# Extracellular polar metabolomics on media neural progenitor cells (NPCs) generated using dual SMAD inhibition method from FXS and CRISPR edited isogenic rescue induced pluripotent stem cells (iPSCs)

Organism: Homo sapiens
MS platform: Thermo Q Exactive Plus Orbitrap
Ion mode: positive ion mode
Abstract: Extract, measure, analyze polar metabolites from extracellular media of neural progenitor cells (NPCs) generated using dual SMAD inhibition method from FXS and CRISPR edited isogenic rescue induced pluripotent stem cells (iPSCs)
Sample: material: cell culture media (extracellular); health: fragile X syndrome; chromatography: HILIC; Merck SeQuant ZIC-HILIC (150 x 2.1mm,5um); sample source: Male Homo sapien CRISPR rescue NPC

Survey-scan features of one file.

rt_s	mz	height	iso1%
90	172.133	4.2e4	-
90	124.041	3.8e4	-
91	136.067	6.5e4	-
91	129.055	5.8e4	-
91	235.080	4.9e4	-
92	238.199	1.5e5	-
92	176.070	4.5e4	-
92	444.123	4.4e4	-
94	208.022	9.8e4	-
94	132.056	6.1e4	-
94	125.038	5.3e4	-
94	147.076	4.6e4	-
94	144.138	4.6e4	-
95	236.103	5.4e4	-
95	416.373	4.4e4	-
97	128.090	6.0e4	-
97	277.104	5.8e4	-
97	104.037	5.1e4	-
97	87.044	4.9e4	-
98	196.097	5.3e4	-
98	284.196	4.5e4	-
100	119.049	1.2e5	-
100	178.132	9.8e4	-
100	225.131	9.3e4	-
100	210.196	6.9e4	-
100	203.121	6.7e4	-
100	196.133	6.1e4	-
100	150.074	6.0e4	-
100	179.119	5.9e4	-
100	332.331	5.1e4	-
100	193.154	4.5e4	-
100	149.107	4.2e4	-
101	130.123	3.6e5	-
101	91.055	3.3e5	-
101	182.190	9.0e4	-
101	198.149	8.5e4	-
101	183.076	7.7e4	-
101	112.112	7.4e4	-
101	160.076	7.2e4	-
101	150.112	6.0e4	-
101	139.988	5.7e4	-
101	182.165	5.3e4	-
101	192.065	5.3e4	-
101	238.118	5.2e4	-
101	206.128	5.0e4	-
101	177.139	4.9e4	-
101	100.051	4.9e4	-
101	85.040	4.5e4	-
103	178.116	1.1e5	-
103	118.083	1.0e5	-
103	164.070	5.1e4	-
103	156.138	4.9e4	-
103	168.149	4.9e4	-
104	212.118	3.0e5	-
104	137.071	2.3e5	-
104	204.138	1.1e5	-
104	146.165	6.5e4	-
104	476.306	6.2e4	-
104	82.066	6.1e4	-
104	174.076	6.0e4	-
104	223.165	5.8e4	-
104	215.139	5.6e4	-
104	222.123	5.6e4	-
104	171.138	5.3e4	-
104	97.040	5.3e4	-
105	211.180	1.5e5	-
105	339.311	1.3e5	-
105	199.217	1.3e5	-
105	140.070	1.2e5	-
105	178.133	1.2e5	-
105	430.528	1.2e5	-
105	178.129	7.0e4	-
105	165.077	5.6e4	-
105	220.108	5.1e4	-
107	140.082	2.3e5	-
107	359.733	9.5e4	-
107	359.482	9.1e4	-
107	150.128	8.8e4	-
107	122.086	7.0e4	-
107	71.061	6.6e4	-
107	203.139	5.6e4	-
107	478.974	5.4e4	-
108	384.581	1.5e5	79
108	350.206	9.4e4	-
110	351.243	1.6e5	-
110	434.779	1.5e5	45
111	702.212	1.4e5	-
111	290.189	1.4e5	-
111	628.194	1.3e5	-
111	389.253	1.3e5	90
111	334.478	1.1e5	-
111	223.064	7.5e4	-
111	776.230	7.5e4	-
113	502.317	1.5e5	-
113	399.250	1.4e5	-
113	507.365	1.3e5	-
113	371.101	1.2e5	-
113	384.772	1.2e5	-
113	294.860	1.1e5	-
114	293.191	2.5e5	-
